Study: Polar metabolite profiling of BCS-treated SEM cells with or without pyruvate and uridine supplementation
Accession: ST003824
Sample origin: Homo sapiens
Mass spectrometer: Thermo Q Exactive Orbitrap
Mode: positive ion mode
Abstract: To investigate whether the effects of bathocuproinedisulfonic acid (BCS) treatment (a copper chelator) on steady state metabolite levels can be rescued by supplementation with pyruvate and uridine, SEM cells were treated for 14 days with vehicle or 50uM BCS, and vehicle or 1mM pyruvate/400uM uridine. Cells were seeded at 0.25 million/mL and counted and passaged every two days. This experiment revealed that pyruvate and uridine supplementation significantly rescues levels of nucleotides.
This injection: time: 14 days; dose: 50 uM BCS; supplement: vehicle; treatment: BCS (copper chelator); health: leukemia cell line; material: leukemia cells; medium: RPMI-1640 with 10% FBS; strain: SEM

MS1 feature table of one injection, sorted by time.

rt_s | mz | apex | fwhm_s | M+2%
169 | 124.063 | 6.7e4 | 12 | -
169 | 314.340 | 5.7e4 | 36 | -
169 | 115.050 | 4.5e4 | 26 | -
169 | 300.143 | 4.4e4 | 12 | -
169 | 396.196 | 4.1e4 | 11 | -
170 | 131.081 | 1.0e5 | 14 | -
170 | 194.080 | 6.9e4 | 35 | -
170 | 171.076 | 4.7e4 | 11 | -
170 | 213.112 | 4.7e4 | 30 | -
170 | 197.117 | 4.0e4 | 39 | -
170 | 253.179 | 3.8e4 | 33 | -
170 | 214.071 | 3.7e4 | 11 | -
172 | 568.988 | 1.6e5 | 23 | -
172 | 543.065 | 1.5e5 | 30 | -
172 | 81.044 | 4.4e4 | 42 | -
172 | 283.174 | 3.9e4 | 35 | -
172 | 155.117 | 3.8e4 | 12 | -
173 | 433.028 | 6.3e4 | 17 | -
173 | 299.085 | 4.9e4 | 9 | -
173 | 191.143 | 4.6e4 | 64 | -
173 | 140.107 | 4.4e4 | 20 | -
173 | 206.066 | 4.3e4 | 18 | -
173 | 213.087 | 4.2e4 | 9 | -
173 | 207.137 | 3.9e4 | 14 | -
175 | 296.097 | 4.6e5 | 15 | 81
175 | 265.070 | 1.5e5 | 11 | -
175 | 197.044 | 1.4e5 | 18 | -
175 | 169.097 | 7.8e4 | 38 | -
175 | 157.097 | 5.0e4 | 50 | -
175 | 370.043 | 5.0e4 | 45 | -
175 | 343.293 | 4.9e4 | 47 | -
175 | 174.076 | 4.8e4 | 20 | -
176 | 202.180 | 3.0e5 | 23 | -
176 | 336.325 | 6.1e4 | 131 | -
178 | 183.076 | 3.4e5 | 8 | -
178 | 208.154 | 1.8e5 | 18 | -
178 | 201.086 | 1.6e5 | 9 | -
178 | 128.051 | 6.2e4 | 6 | -
178 | 89.071 | 5.6e4 | 11 | -
178 | 199.107 | 5.4e4 | 21 | -
178 | 537.019 | 5.0e4 | 45 | -
178 | 132.065 | 3.9e4 | 8 | -
179 | 102.055 | 5.6e5 | 9 | -
179 | 355.061 | 2.4e5 | 17 | -
179 | 256.092 | 1.5e5 | 17 | -
179 | 419.013 | 1.3e5 | 21 | -
179 | 118.050 | 8.3e4 | 9 | -
179 | 219.056 | 6.8e4 | 118 | -
179 | 217.093 | 6.4e4 | 11 | -
179 | 145.985 | 5.2e4 | 24 | -
179 | 155.070 | 5.1e4 | 39 | -
181 | 146.980 | 3.6e5 | 35 | -
181 | 134.081 | 7.9e4 | 20 | -
181 | 355.979 | 4.5e4 | 9 | -
181 | 235.912 | 4.2e4 | 17 | -
181 | 233.914 | 4.1e4 | 17 | -
181 | 184.096 | 4.0e4 | 18 | -
182 | 83.060 | 4.6e5 | 17 | -
182 | 180.065 | 1.0e5 | 23 | -
185 | 248.077 | 2.8e5 | 15 | -
185 | 90.055 | 8.0e4 | 17 | -
185 | 218.080 | 6.8e4 | 20 | -
185 | 200.055 | 6.1e4 | 14 | -
185 | 290.086 | 3.9e4 | 12 | -
187 | 475.072 | 1.7e5 | 18 | -
187 | 190.107 | 1.5e5 | 102 | -
187 | 444.378 | 1.3e5 | 103 | -
187 | 761.984 | 1.2e5 | 21 | -
187 | 235.059 | 6.3e4 | 6 | -
187 | 103.955 | 5.5e4 | 24 | -
187 | 339.343 | 4.3e4 | 32 | -
187 | 293.174 | 4.2e4 | 29 | -
187 | 116.143 | 3.9e4 | 66 | -
188 | 504.886 | 8.0e4 | 17 | -
188 | 270.115 | 4.9e4 | 63 | -
188 | 238.089 | 4.0e4 | 30 | -
188 | 212.149 | 3.9e4 | 30 | -
188 | 304.083 | 3.9e4 | 9 | -
188 | 214.107 | 3.8e4 | 30 | -
188 | 216.050 | 3.7e4 | 9 | -
190 | 232.117 | 2.1e5 | 20 | -
190 | 203.175 | 1.5e5 | 42 | -
190 | 156.065 | 8.7e4 | 44 | -
190 | 169.133 | 7.0e4 | 21 | -
190 | 302.195 | 6.9e4 | 29 | -
190 | 693.985 | 5.9e4 | 18 | -
190 | 144.065 | 5.8e4 | 72 | -
190 | 399.062 | 5.3e4 | 21 | -
190 | 235.153 | 3.8e4 | 44 | -
191 | 104.070 | 4.7e5 | 88 | -
191 | 167.092 | 2.1e5 | 14 | -
191 | 170.092 | 2.0e5 | 14 | -
191 | 455.176 | 1.2e5 | 44 | -
191 | 120.065 | 1.1e5 | 29 | -
191 | 190.049 | 8.4e4 | 137 | -
191 | 83.085 | 4.1e4 | 47 | -
193 | 166.086 | 1.0e5 | 63 | -
193 | 286.127 | 5.9e4 | 18 | -
194 | 142.122 | 3.1e5 | 33 | -
194 | 631.023 | 6.4e4 | 20 | -
